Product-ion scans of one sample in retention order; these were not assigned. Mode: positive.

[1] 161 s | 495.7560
strong (>30%): 127.072 155.070 195.099 370.191 418.720 419.221
medium (5-30%): 98.984 101.051 128.073 129.087 166.095 244.108 245.182 252.127 256.120 259.140 371.694 382.029 406.190 450.153 467.753 493.746

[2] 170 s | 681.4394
strong (>30%): 387.291 681.436
medium (5-30%): 129.087 129.124 155.068 173.079 236.165 250.120 252.137 283.133 295.160 342.218 388.294 390.253 398.273 433.267 451.272 550.332 638.430 639.435 647.390 664.418

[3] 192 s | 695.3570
strong (>30%): 110.056 215.129 482.210 695.360
medium (5-30%): 240.088 244.081 249.085 279.131 300.143 357.171 383.179 383.228 406.178 421.737 429.183 481.210 588.299 622.190 691.343 692.348 693.312 693.355

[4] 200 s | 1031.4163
strong (>30%): 333.168 699.244 700.254 798.315 799.321 885.342
medium (5-30%): 215.092 219.060 234.100 350.166 353.705 448.196 455.172 486.253 584.218 660.369 770.320 771.321 799.412 800.329 886.370 1031.427

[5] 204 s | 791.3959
strong (>30%): 435.188
medium (5-30%): 86.077 105.050 129.087 173.081 173.118 189.073 243.124 286.170 304.139 323.161 338.139 357.170 357.205 399.165 400.168 402.660 436.183 506.225 558.304 624.347 791.387

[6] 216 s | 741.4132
strong (>30%): 741.406
medium (5-30%): 86.077 120.069 184.141 185.117 201.109 211.131 213.078 226.148 227.097 271.100 326.168 355.190 464.744 497.233 511.251 565.299 593.279 610.320 611.321 628.330 739.390

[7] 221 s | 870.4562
strong (>30%): 398.162 628.330 870.456
medium (5-30%): 213.076 270.103 377.137 399.161 497.232 498.232 499.239 610.318 611.312 622.272 629.329 640.293 693.348 721.345 722.343 739.363 740.358 852.435 853.434

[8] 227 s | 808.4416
strong (>30%): 215.127 229.144 441.311 495.219 806.394 808.439
medium (5-30%): 120.073 230.151 235.764 255.130 455.712 493.238 502.771 530.782 567.334 575.307 589.352 593.767 602.342 716.380 720.336 743.426

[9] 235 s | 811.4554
strong (>30%): 155.069 252.124 351.200 567.274 680.357 811.458
medium (5-30%): 86.079 159.073 185.079 201.115 244.128 266.177 294.179 352.198 440.225 465.280 550.260 562.269 568.275 569.277 585.306 662.347

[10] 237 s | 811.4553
strong (>30%): 351.196 567.274 680.358 811.452
medium (5-30%): 127.070 155.069 217.074 224.089 244.120 252.126 294.173 323.201 352.199 438.234 504.249 531.253 549.261 568.277 652.364 657.380 662.348 681.367

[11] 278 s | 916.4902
strong (>30%): 130.086 136.067 168.104 198.059 204.077 217.121 219.118 311.149 348.174 377.218 418.188 459.249 546.780 553.274 632.245 684.326 729.854 776.892 779.787 797.854 811.472 843.649

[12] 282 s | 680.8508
strong (>30%): 86.079 120.065 226.109 403.139 504.280
medium (5-30%): 159.075 166.073 173.078 173.113 202.086 213.150 233.156 279.158 279.163 288.114 314.161 316.146 487.246 505.278 506.285 507.252 516.222

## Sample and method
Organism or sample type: Homo sapiens
Acquired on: maXis
Study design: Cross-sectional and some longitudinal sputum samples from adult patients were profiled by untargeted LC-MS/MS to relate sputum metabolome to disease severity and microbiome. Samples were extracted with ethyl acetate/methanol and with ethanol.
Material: sputum
Method: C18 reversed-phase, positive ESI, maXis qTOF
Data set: Cross Sectional CF Sputum Samples
